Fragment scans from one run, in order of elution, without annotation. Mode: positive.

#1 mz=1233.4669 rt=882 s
98.998,10 225.046,10 243.057,100 244.066,12 405.131,78 406.138,23 567.206,42 568.192,11 729.261,12 729.297,10

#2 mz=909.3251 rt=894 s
98.998,9 136.072,7 243.056,100 388.945,7 405.127,31 462.245,7 567.205,7 622.111,14 784.489,6 790.463,7

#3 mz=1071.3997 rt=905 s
98.999,6 127.058,4 243.057,100 244.057,5 261.069,13 405.135,30 406.135,4 423.140,6 567.213,14 729.272,7

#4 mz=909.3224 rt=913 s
117.013,9 145.067,17 175.087,9 243.059,100 244.060,11 261.065,10 405.134,35 581.542,9 622.355,11 654.693,10

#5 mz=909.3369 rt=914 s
98.995,15 204.112,9 225.044,9 243.058,100 405.137,14 567.201,11 608.065,8 622.095,11 670.702,9 724.037,8

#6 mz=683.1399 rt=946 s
128.100,5 144.103,4 152.075,10 243.069,5 461.170,5 478.049,5 540.074,4 621.021,5 622.111,100 623.113,18

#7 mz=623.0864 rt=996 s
332.000,16 394.025,27 414.034,16 416.029,18 456.052,23 476.061,26 478.056,42 540.081,100 541.084,12 558.094,34

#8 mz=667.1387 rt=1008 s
136.079,8 236.976,8 366.126,7 398.889,10 435.145,8 456.043,8 476.045,7 546.229,8 622.117,100 623.126,31

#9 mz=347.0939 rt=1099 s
97.044,6 135.051,12 136.082,54 152.079,100 153.063,12 177.032,6 204.086,6 236.094,6 261.111,7 345.223,9

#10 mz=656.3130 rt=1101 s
136.082,100 177.020,14 185.125,11 199.103,33 215.169,18 217.118,12 289.070,11 297.098,15 315.099,16 338.204,12

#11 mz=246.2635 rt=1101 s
95.100,40 102.105,30 142.102,37 150.124,25 151.099,29 151.139,25 164.136,25 184.230,43 228.266,100 244.241,29

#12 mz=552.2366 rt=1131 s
148.075,36 164.073,63 233.071,31 279.973,46 281.982,100 282.993,34 283.990,68 285.989,33 297.986,38 299.989,74

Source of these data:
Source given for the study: Colostethus panamansis
Acquired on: maXis
Setting: dorsal skin
Extract: ethyl acetate
Medium: R2A broth
Dataset: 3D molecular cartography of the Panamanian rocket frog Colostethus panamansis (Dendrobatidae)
